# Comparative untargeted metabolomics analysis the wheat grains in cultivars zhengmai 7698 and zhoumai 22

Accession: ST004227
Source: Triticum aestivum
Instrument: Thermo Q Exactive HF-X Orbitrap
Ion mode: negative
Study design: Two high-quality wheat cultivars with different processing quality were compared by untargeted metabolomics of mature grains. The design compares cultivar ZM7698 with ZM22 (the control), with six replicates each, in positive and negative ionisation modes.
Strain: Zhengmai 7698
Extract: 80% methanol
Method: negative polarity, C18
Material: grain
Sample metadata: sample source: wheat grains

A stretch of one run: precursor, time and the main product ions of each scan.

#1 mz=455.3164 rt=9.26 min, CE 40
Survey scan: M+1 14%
MZ = 107.050, 109.065, 112.986, 114.990, 142.990, 156.001, 216.861, 216.887, 248.963, 250.968, 301.002, 301.259, 354.658, 455.319
rel. int. = 10, 56, 26, 15, 5, 5, 34, 16, 8, 7, 10, 18, 5, 100

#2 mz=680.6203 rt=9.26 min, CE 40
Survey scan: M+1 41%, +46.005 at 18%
MZ = 253.220, 282.257, 301.007, 321.155, 337.350, 383.360, 386.874, 397.141, 680.622
rel. int. = 11, 12, 31, 14, 27, 18, 11, 19, 100

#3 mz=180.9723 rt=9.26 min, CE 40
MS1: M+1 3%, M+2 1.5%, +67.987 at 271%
MZ = 112.985, 149.009
rel. int. = 100, 5

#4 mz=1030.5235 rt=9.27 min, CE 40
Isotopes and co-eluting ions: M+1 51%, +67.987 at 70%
MZ = 77.886, 112.985, 145.190, 193.019, 280.096, 300.984, 334.408, 471.898, 709.941, 710.061
rel. int. = 12, 33, 12, 12, 13, 100, 13, 14, 15, 18

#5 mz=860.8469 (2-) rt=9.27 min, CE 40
MZ = 181.565, 211.568, 279.233, 282.253, 300.967, 301.008, 343.919, 438.944, 545.556, 709.996, 1516.959
rel. int. = 21, 17, 33, 22, 43, 100, 25, 20, 20, 37, 25

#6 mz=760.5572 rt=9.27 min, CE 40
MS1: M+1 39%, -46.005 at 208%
MZ = 79.064, 300.991, 308.110, 431.167, 491.062, 512.104
rel. int. = 25, 100, 36, 26, 31, 33

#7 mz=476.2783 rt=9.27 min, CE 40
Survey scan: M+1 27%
MZ = 52.919, 54.977, 78.958, 96.969, 96.995, 113.095, 140.013, 152.995, 171.005, 196.039, 279.233, 300.992, 470.168, 476.278
rel. int. = 5, 3, 72, 8, 3, 4, 5, 19, 19, 5, 59, 23, 4, 100

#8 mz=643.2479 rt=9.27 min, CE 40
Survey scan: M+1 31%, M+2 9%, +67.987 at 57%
MZ = 51.062, 152.996, 202.111, 214.012, 214.036, 279.233, 300.974, 330.026, 416.914, 507.276, 606.068
rel. int. = 7, 14, 6, 15, 100, 38, 19, 6, 7, 45, 7

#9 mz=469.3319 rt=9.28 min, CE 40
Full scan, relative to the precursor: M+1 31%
MZ = 78.958, 112.986, 122.037, 180.974, 241.221, 248.964, 300.981, 399.334, 425.349, 427.326, 449.006, 469.333
rel. int. = 2, 6, 2, 2, 5, 2, 10, 4, 6, 4, 2, 100

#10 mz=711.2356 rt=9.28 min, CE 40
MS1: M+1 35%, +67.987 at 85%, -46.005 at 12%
MZ = 63.019, 152.997, 214.163, 279.238, 300.968, 301.007, 361.136, 507.282, 510.940
rel. int. = 6, 12, 100, 20, 13, 12, 6, 28, 7

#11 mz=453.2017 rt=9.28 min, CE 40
MZ = 78.958, 112.984, 180.972, 248.960, 255.233, 256.236, 316.949
rel. int. = 6, 100, 23, 38, 13, 40, 4

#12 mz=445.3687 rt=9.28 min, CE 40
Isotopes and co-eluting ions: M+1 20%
MZ = 81.033, 104.953, 110.975, 123.044, 240.930, 300.984, 445.370
rel. int. = 21, 11, 3, 65, 5, 20, 100
